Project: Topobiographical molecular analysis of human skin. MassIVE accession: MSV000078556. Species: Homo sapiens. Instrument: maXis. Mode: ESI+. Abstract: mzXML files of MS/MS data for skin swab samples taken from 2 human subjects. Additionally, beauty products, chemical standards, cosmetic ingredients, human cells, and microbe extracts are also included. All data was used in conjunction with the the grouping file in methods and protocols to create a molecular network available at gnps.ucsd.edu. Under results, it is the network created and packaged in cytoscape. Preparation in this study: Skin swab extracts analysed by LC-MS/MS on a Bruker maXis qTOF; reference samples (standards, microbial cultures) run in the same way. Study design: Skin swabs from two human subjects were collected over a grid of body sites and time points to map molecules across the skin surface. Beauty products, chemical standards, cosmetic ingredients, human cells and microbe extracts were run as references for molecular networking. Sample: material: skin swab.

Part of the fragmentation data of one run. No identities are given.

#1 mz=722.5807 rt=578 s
mz	INTENSITY
115.112	483
173.156	876
175.135	460
192.962	314
231.197	696
283.264	999
463.040	303
719.507	460
720.014	326
720.628	719

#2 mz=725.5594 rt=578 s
mz	INTENSITY
173.152	87
231.197	74
337.104	111
714.049	76
715.047	74
715.559	83
722.551	764
723.053	999
723.555	334
724.057	208

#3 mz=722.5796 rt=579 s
mz	INTENSITY
115.112	427
117.092	654
173.154	999
233.175	365
283.264	930
307.263	365
337.095	331
714.037	461
714.544	420
720.633	634

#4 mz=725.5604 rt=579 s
mz	INTENSITY
115.114	94
117.091	75
173.154	108
231.195	75
714.032	91
714.542	61
722.553	862
723.054	999
723.556	513
724.057	312

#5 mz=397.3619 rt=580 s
mz	INTENSITY
107.049	832
131.079	832
133.101	541
208.913	791
287.918	999
299.158	791
314.015	832
381.335	791

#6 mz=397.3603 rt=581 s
mz	INTENSITY
109.099	879
123.934	839
141.911	799
149.133	959
158.963	719
177.090	839
195.113	999
226.950	879
379.319	799
380.237	759

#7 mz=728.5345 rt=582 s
mz	INTENSITY
115.112	59
173.153	76
725.029	514
725.531	999
726.032	496
726.536	212

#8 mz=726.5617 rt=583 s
mz	INTENSITY
115.112	265
173.153	663
214.155	341
231.195	296
233.176	202
243.175	291
272.197	238
723.055	208
723.558	278
725.031	999

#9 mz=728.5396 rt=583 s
mz	INTENSITY
115.112	46
173.154	85
243.179	42
724.555	45
725.031	840
725.533	999
726.033	619
726.537	265
727.038	66

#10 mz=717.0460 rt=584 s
mz	INTENSITY
115.112	449
173.154	791
175.133	282
231.196	481
283.262	375
298.743	416
714.040	999
714.540	657
715.044	278
715.539	282

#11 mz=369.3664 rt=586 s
mz	INTENSITY
105.067	375
111.121	541
138.105	333
161.133	472
200.865	361
215.177	347
243.208	361
247.240	402
257.233	375
367.138	999

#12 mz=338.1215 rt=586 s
mz	INTENSITY
323.192	555
335.276	610
336.297	999

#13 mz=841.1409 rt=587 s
mz	INTENSITY
115.112	156
117.092	356
173.156	153
175.131	109
214.155	105
233.170	113
371.235	120
542.360	105
838.633	999
839.130	745

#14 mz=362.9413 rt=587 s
mz	INTENSITY
105.035	203
106.035	140
107.962	161
129.994	161
147.082	140
158.964	126
163.077	999
164.079	230
325.197	140
361.190	119

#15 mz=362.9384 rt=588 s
mz	INTENSITY
123.941	203
139.006	156
158.961	265
163.075	999
226.956	148
250.871	140
294.940	180
305.829	156

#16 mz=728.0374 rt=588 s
mz	INTENSITY
115.113	58
173.153	79
243.176	45
724.058	76
724.556	77
725.031	848
725.531	999
726.034	515
726.534	233
